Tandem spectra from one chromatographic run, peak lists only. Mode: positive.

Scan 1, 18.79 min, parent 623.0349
high (>30%): m/z 477.989,540.007,558.018,623.033
mid (10-30%): m/z 115.086,289.943,324.228,331.955,351.958,393.970,413.976,415.974,455.984,475.995

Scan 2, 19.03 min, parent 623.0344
high (>30%): m/z 393.972,455.988,475.993,477.988,540.007,558.018,623.031
mid (10-30%): m/z 289.945,331.955,351.959,353.956,373.966,413.976,415.973

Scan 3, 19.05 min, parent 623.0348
high (>30%): m/z 393.970,475.994,477.992,540.006,558.017,623.032
mid (10-30%): m/z 125.991,287.950,289.942,291.938,331.955,351.960,353.954,413.974,415.974,455.989

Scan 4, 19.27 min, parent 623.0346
high (>30%): m/z 393.971,455.988,475.994,477.990,540.007,558.018,623.033
mid (10-30%): m/z 289.944,331.954,351.961,413.977,415.973,457.983,541.009
low (<10%): m/z 125.991,269.937,287.948,290.928,291.939,311.947,329.957,333.951,349.963,353.956,373.964,391.975,395.966,478.989

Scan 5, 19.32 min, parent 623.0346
high (>30%): m/z 331.953,393.970,413.977,455.988,475.995,477.990,540.007,558.019,623.032
mid (10-30%): m/z 125.991,269.938,289.943,324.225,351.960,415.974,457.983

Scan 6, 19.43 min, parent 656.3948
high (>30%): m/z 596.395,626.394,656.391
mid (10-30%): m/z 240.235,288.113,295.160,312.161,313.168,324.151,325.157,327.173,357.148,429.280,597.396,627.397
low (<10%): m/z 72.936,172.170,242.083,244.100,262.110,270.104,415.266,485.342

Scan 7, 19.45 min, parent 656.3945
high (>30%): m/z 596.396,626.393,656.390
mid (10-30%): m/z 240.233,270.103,288.113,295.160,312.163,313.169,324.152,325.157,327.174,357.148,429.278,597.397,627.394
low (<10%): m/z 72.935,86.096,155.143,244.100,262.110,290.105,415.261

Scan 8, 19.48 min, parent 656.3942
high (>30%): m/z 596.395,626.393,656.391
mid (10-30%): m/z 240.232,288.115,312.162,313.169,324.150,325.157,327.173,357.148,429.280,597.398,627.395
low (<10%): m/z 155.144,172.170,244.099,262.113,270.103,286.109,290.107,295.158,411.265,415.263

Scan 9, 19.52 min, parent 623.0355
high (>30%): m/z 393.970,475.993,477.988,540.006,623.032
mid (10-30%): m/z 269.937,289.944,290.930,331.953,351.959,413.976,415.973,455.986,558.016
low (<10%): m/z 125.991,353.956

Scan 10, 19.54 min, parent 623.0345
high (>30%): m/z 393.971,477.988,540.005,623.032
mid (10-30%): m/z 289.943,291.938,331.955,351.959,413.977,415.974,455.986,475.996,558.016
low (<10%): m/z 287.948,311.949,353.957,457.982,541.008

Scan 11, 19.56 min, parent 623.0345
high (>30%): m/z 393.969,455.986,477.990,540.006,623.031
mid (10-30%): m/z 125.991,269.938,287.949,289.943,290.927,329.959,331.956,351.959,413.976,415.973,475.996,558.020
low (<10%): m/z 291.937

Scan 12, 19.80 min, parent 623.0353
high (>30%): m/z 393.972,477.990,540.007,558.018,623.031
mid (10-30%): m/z 269.937,289.944,331.954,351.964,413.977,415.972,455.987,475.994

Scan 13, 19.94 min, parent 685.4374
high (>30%): m/z 685.434
low (<10%): m/z 654.423

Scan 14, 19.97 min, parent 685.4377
high (>30%): m/z 685.434
low (<10%): m/z 684.425

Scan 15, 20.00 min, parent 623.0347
high (>30%): m/z 393.970,540.006,623.032
mid (10-30%): m/z 269.937,289.943,290.926,331.954,413.977,415.972,455.988,475.995,477.987,558.015

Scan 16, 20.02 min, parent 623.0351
high (>30%): m/z 393.970,413.978,455.989,475.996,477.990,540.006,558.020,623.032
mid (10-30%): m/z 125.992,269.937,287.949,289.945,331.954,351.960,353.955,415.973

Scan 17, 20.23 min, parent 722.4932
high (>30%): m/z 495.266,551.329,663.453,664.456
mid (10-30%): m/z 439.203,496.270,552.334,607.389,685.435
low (<10%): m/z 440.207,497.270,665.459

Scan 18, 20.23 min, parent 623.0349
high (>30%): m/z 393.972,477.987,540.005,623.031
mid (10-30%): m/z 289.944,291.938,331.954,351.960,413.978,415.973,455.988,475.993,558.018
low (<10%): m/z 353.954

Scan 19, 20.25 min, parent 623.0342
high (>30%): m/z 393.971,477.990,540.007,623.032
mid (10-30%): m/z 289.945,290.928,331.954,351.961,353.959,413.976,415.971,455.986,475.996,558.018

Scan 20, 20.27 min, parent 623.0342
high (>30%): m/z 393.972,477.991,540.006,623.033
mid (10-30%): m/z 125.992,269.938,289.944,331.956,413.978,415.973,455.989,475.996,558.018

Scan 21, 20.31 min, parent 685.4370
high (>30%): m/z 685.435
low (<10%): m/z 624.428,654.424,655.427

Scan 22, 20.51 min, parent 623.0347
high (>30%): m/z 393.970,477.990,540.006,623.034
mid (10-30%): m/z 125.990,290.928,329.958,331.953,351.962,353.957,373.963,413.979,415.972,455.987,457.983,475.993,558.019

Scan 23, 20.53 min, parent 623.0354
high (>30%): m/z 331.952,393.971,477.991,540.005,623.032
mid (10-30%): m/z 269.936,287.947,289.946,351.960,413.977,415.971,455.987,475.996,558.015

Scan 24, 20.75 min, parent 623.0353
high (>30%): m/z 393.971,455.988,475.993,477.989,540.006,623.032
mid (10-30%): m/z 125.992,269.935,289.944,291.940,331.955,351.959,373.966,413.980,415.972,541.008,558.016

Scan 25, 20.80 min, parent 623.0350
high (>30%): m/z 393.971,475.993,477.990,540.005,558.017,623.030
mid (10-30%): m/z 289.944,331.955,351.961,413.977,415.974,455.988

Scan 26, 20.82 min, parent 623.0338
high (>30%): m/z 477.989,540.008,558.017,623.032
mid (10-30%): m/z 269.936,331.955,351.960,393.973,413.979,415.974,455.989,475.995
low (<10%): m/z 289.944

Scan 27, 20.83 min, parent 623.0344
high (>30%): m/z 393.971,477.992,540.006,623.033
mid (10-30%): m/z 125.991,269.936,289.943,331.954,351.960,413.979,415.973,455.988,475.996,558.019

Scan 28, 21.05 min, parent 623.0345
high (>30%): m/z 393.971,455.988,475.992,477.990,540.007,623.033
mid (10-30%): m/z 269.937,289.944,290.929,331.953,351.960,413.978,415.973,558.018

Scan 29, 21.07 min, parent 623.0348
high (>30%): m/z 393.971,475.995,477.989,540.007,558.016,623.031
mid (10-30%): m/z 289.942,331.954,351.961,353.956,413.978,415.975,455.989

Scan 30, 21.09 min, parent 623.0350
high (>30%): m/z 393.973,413.977,475.992,477.990,540.007,558.017,623.034
mid (10-30%): m/z 125.991,168.002,269.937,289.944,291.938,311.948,331.955,351.960,353.955,415.974,455.986,541.010

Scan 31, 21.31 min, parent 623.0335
high (>30%): m/z 393.970,477.989,540.006,623.032
mid (10-30%): m/z 287.947,289.943,291.937,331.953,351.960,413.979,415.972,455.988,475.994,558.016
low (<10%): m/z 125.992,269.936,290.927

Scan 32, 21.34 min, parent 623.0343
high (>30%): m/z 393.970,475.993,477.990,540.008,623.031
mid (10-30%): m/z 125.991,289.943,331.953,351.962,413.977,415.971,455.987,558.018

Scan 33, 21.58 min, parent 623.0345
high (>30%): m/z 393.970,413.978,475.995,477.990,540.007,623.029
mid (10-30%): m/z 289.942,290.928,291.939,331.953,415.971,455.986,558.016

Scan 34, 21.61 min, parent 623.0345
high (>30%): m/z 393.971,477.990,540.007,623.030
mid (10-30%): m/z 125.991,269.938,289.944,290.928,331.954,413.976,415.974,455.988,475.992,558.015

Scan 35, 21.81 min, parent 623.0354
high (>30%): m/z 477.992,540.007,623.030
mid (10-30%): m/z 289.943,331.953,351.962,393.971,413.975,415.974,455.989,475.996,558.018

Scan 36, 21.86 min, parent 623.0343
high (>30%): m/z 393.971,475.994,477.989,540.006,558.016,623.031
mid (10-30%): m/z 125.991,289.944,331.954,413.976,415.971,455.990

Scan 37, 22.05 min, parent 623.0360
high (>30%): m/z 393.971,475.995,477.989,540.007,558.015,623.033
mid (10-30%): m/z 331.955,351.963,413.978,415.974,455.986

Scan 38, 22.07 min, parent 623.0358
high (>30%): m/z 393.970,475.994,477.989,540.005,623.031
mid (10-30%): m/z 289.943,290.928,331.955,351.960,373.964,413.974,415.975,455.990,558.018

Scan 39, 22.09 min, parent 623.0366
high (>30%): m/z 393.970,475.993,477.989,540.007,623.031
mid (10-30%): m/z 125.992,269.938,289.943,291.938,331.957,351.961,413.976,415.973,455.986,558.017

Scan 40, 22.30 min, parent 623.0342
high (>30%): m/z 393.970,475.994,477.989,540.008,623.032
mid (10-30%): m/z 125.990,289.944,331.954,351.959,413.979,415.971,455.990,558.019
low (<10%): m/z 291.940,353.956

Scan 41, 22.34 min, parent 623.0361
high (>30%): m/z 393.971,477.988,540.007,623.033
mid (10-30%): m/z 269.938,289.944,290.928,291.939,331.955,351.958,413.977,415.974,455.989,475.994,541.010,558.017
low (<10%): m/z 125.992,457.984

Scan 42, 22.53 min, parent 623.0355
high (>30%): m/z 393.972,413.977,455.988,475.994,477.989,540.006,623.032
mid (10-30%): m/z 289.943,290.930,291.939,331.955,351.962,373.965,415.973,558.020

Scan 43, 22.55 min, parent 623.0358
high (>30%): m/z 393.972,475.993,477.990,540.007,623.031
mid (10-30%): m/z 125.991,287.947,289.944,291.940,331.954,351.959,413.976,415.973,455.988,558.015

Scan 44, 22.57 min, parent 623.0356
high (>30%): m/z 331.956,393.971,475.994,477.989,540.007,558.018,623.031
mid (10-30%): m/z 125.991,269.938,287.949,289.945,351.960,413.978,455.986
low (<10%): m/z 247.932

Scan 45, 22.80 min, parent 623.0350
high (>30%): m/z 393.972,477.992,540.005,623.031
mid (10-30%): m/z 289.942,331.955,351.962,413.978,455.988,475.995,558.018

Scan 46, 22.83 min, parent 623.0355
high (>30%): m/z 393.972,475.992,477.990,540.005,623.032
mid (10-30%): m/z 269.935,331.953,455.988,558.016

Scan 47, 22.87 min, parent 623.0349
high (>30%): m/z 393.971,413.979,477.989,540.007,623.032
mid (10-30%): m/z 125.992,269.938,287.949,289.944,291.939,331.955,333.951,351.960,415.973,455.989,475.993,541.009,558.017
low (<10%): m/z 245.935,247.933

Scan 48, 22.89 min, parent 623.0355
high (>30%): m/z 393.971,475.993,477.991,540.006,623.031
mid (10-30%): m/z 269.939,287.948,289.944,329.961,331.954,351.961,413.977,415.970,455.987,558.017
low (<10%): m/z 125.991,274.934,290.928,291.937,333.951,353.956,373.965,541.006

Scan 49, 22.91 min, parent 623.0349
high (>30%): m/z 393.971,455.987,475.993,477.990,540.006,558.017,623.032
mid (10-30%): m/z 125.992,269.937,274.932,289.942,290.928,291.939,331.954,333.952,351.960,352.945,413.978,415.971,541.009
low (<10%): m/z 186.964,248.980,267.943,287.948,311.948,329.959,353.956,373.963

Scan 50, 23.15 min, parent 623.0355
high (>30%): m/z 393.973,477.991,540.006,558.018,623.032
mid (10-30%): m/z 125.992,289.946,291.941,331.954,351.960,413.977,415.974,455.988,475.995,541.008
low (<10%): m/z 248.980,269.938,287.948,290.926,292.923,329.959,353.957,373.965,395.966,457.980

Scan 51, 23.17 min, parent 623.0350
high (>30%): m/z 393.970,477.988,540.007,623.032
mid (10-30%): m/z 269.936,289.946,331.953,351.960,413.977,415.973,455.989,475.994,558.019
low (<10%): m/z 125.993,245.937,287.949,290.928,291.941,309.951,311.947,329.958,353.953,373.963,395.963,457.981,541.007

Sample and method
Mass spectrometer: impact II
Run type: blank
Method: positive mode, impact II
Dataset: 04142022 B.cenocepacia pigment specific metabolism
